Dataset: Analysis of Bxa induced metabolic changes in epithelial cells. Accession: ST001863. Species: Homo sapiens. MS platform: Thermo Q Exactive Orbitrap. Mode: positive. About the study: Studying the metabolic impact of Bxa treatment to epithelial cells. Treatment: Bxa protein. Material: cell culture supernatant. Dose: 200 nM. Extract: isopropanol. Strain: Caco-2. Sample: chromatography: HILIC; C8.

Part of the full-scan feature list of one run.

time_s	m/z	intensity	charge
119	366.549	3.9e4	-
119	79.229	3.0e4	-
119	420.551	2.6e4	-
119	746.563	2.5e4	-
119	212.074	2.0e4	-
119	716.026	2.0e4	-
119	611.055	1.7e4	-
119	723.053	1.7e4	-
120	342.045	1.8e5	-
120	499.058	1.8e5	-
120	497.061	1.3e5	-
120	358.332	1.2e5	-
120	707.076	1.1e5	-
120	289.041	9.7e4	-
120	389.057	6.3e4	-
120	450.048	4.8e4	-
120	658.067	4.1e4	-
120	688.521	3.7e4	1
120	166.097	3.6e4	-
120	239.149	3.2e4	-
120	234.041	3.2e4	-
120	662.061	3.0e4	-
120	79.008	2.5e4	-
120	79.230	2.1e4	-
120	505.049	2.0e4	-
120	79.452	1.7e4	-
120	393.051	1.6e5	-
120	395.048	7.7e4	-
120	721.056	6.9e4	-
120	495.064	4.8e4	-
120	656.070	2.6e4	-
120	718.023	2.6e4	-
120	316.285	2.5e4	-
120	79.008	1.8e4	-
120	444.057	1.6e5	-
120	391.054	1.5e5	-
120	448.051	1.2e5	-
120	181.038	8.5e4	-
120	702.537	5.9e4	1
120	442.060	5.8e4	-
120	230.047	4.5e4	-
120	344.042	4.4e4	-
120	472.556	2.7e4	-
120	88.064	2.5e4	-
120	392.052	2.4e4	-
120	397.045	2.3e4	-
120	79.451	2.3e4	-
120	290.003	2.0e4	-
121	501.055	1.3e5	-
121	550.064	8.6e4	-
121	660.064	4.3e4	-
121	337.052	3.5e4	-
121	609.058	3.8e4	-
121	367.548	2.5e4	-
121	550.629	1.8e4	-
122	471.557	2.5e4	-
122	163.133	1.3e5	-
122	664.058	1.8e4	-
122	720.020	1.8e4	-
123	316.321	1.7e5	1
123	603.067	3.8e4	-
124	388.255	1.7e4	-
125	300.202	1.9e4	-
125	74.096	3.1e4	-
125	310.062	2.2e4	-
126	381.112	1.0e5	1
126	365.117	3.2e4	-
126	397.143	3.1e4	-
126	382.144	1.8e4	-
126	383.128	4.8e4	1
127	413.138	1.7e4	-
130	202.078	3.5e4	-
130	100.076	4.4e4	-
130	262.144	2.0e4	-
130	359.218	3.8e4	1
130	152.118	2.8e4	-
131	195.076	2.8e4	-
131	244.118	1.9e4	-
132	174.128	2.0e4	-
132	246.134	2.0e4	-
132	197.173	3.1e4	-
132	371.316	3.5e4	-
133	708.512	1.7e4	1
134	377.326	2.1e4	-
134	203.081	1.3e5	-
134	409.180	2.2e4	-
134	394.353	7.6e4	1
135	399.251	1.0e5	1
135	380.337	7.9e4	1
135	195.088	3.5e4	-
135	345.202	3.2e4	-
135	408.369	2.4e4	-
135	363.311	2.4e4	-
135	158.154	2.2e4	-
135	336.326	9.2e4	1
135	192.102	9.1e4	-
135	257.100	7.9e4	1
135	252.144	7.5e4	1
135	173.081	4.6e4	-
135	155.047	2.7e4	-
135	452.395	9.5e4	1
135	256.227	6.6e4	-
135	280.176	5.1e4	-
135	444.332	3.8e4	1
135	352.306	2.8e4	-
135	351.207	2.2e4	-
135	225.196	1.8e4	-
135	492.324	1.7e4	-
135	172.170	1.7e4	-
136	424.364	1.2e5	-
136	258.207	1.1e5	1
136	211.169	8.2e4	-
136	193.159	7.0e4	1
136	262.129	5.6e4	-
136	240.196	5.0e4	-
136	175.148	4.8e4	-
136	254.212	3.7e4	-
136	315.134	3.7e4	-
136	272.222	2.8e4	-
136	466.411	2.8e4	1
136	250.178	2.7e4	-
136	128.107	2.6e4	-
136	184.170	2.4e4	-
136	370.332	2.4e4	-
136	352.321	2.4e4	-
136	232.191	2.3e4	-
136	532.932	2.1e4	-
136	135.047	2.1e4	-
136	534.929	2.0e4	-
136	303.217	1.7e4	-
136	242.212	1.8e5	1
136	214.180	1.5e5	1
136	273.254	7.5e4	1
136	372.348	4.0e4	-
136	115.075	3.2e4	-
136	272.259	2.4e4	-
136	191.128	7.1e4	-
136	301.119	6.3e4	1
136	495.992	5.4e4	1
136	289.249	4.6e4	-
137	200.165	1.9e5	1
137	131.107	1.3e5	1
137	212.165	1.1e5	-
137	279.094	7.4e4	1
137	73.065	6.5e4	-
137	230.175	5.9e4	1
137	393.020	4.3e4	1
137	252.217	4.0e4	-
137	218.154	3.8e4	-
137	333.145	2.3e4	-
137	261.022	2.2e4	-
137	188.067	1.8e5	-
137	224.186	8.0e4	1
137	156.040	6.7e4	-
137	731.102	6.1e4	1
137	199.046	4.4e4	-
137	229.141	3.8e4	-
137	425.367	3.0e4	-
137	576.536	2.2e4	-
137	548.504	9.0e4	-
137	117.091	3.8e4	-
137	400.122	2.8e4	-
137	280.118	2.7e4	-
137	159.065	2.3e4	-
137	227.128	1.7e4	-
138	186.149	3.2e4	-
138	149.027	2.2e4	-
138	198.149	4.4e4	-
138	182.154	2.4e4	-
138	216.159	2.0e4	-
139	178.107	4.7e4	-
139	200.089	4.3e4	-
140	180.066	1.9e5	1
140	105.033	1.1e5	1
140	102.055	4.0e4	-
140	753.084	2.7e4	-
140	396.332	2.1e4	1
140	215.125	2.4e4	-
141	118.065	5.3e4	-
141	549.508	3.6e4	1
141	173.117	3.0e4	-
141	355.052	2.7e4	-
141	296.128	2.3e4	-
141	488.359	2.3e4	1
141	361.140	1.8e4	-
141	250.988	1.4e5	-
141	349.122	1.7e4	-
141	155.107	5.2e4	-
142	499.058	7.1e4	-
142	109.101	4.7e4	-
142	171.149	1.0e5	1
142	399.028	3.8e4	1
142	712.068	3.8e4	-
142	324.123	3.3e4	1
142	389.057	2.9e4	-
143	355.077	3.1e4	-
143	605.064	2.8e4	1
143	550.064	2.9e4	-
143	503.052	2.7e4	-
143	295.048	2.4e4	-
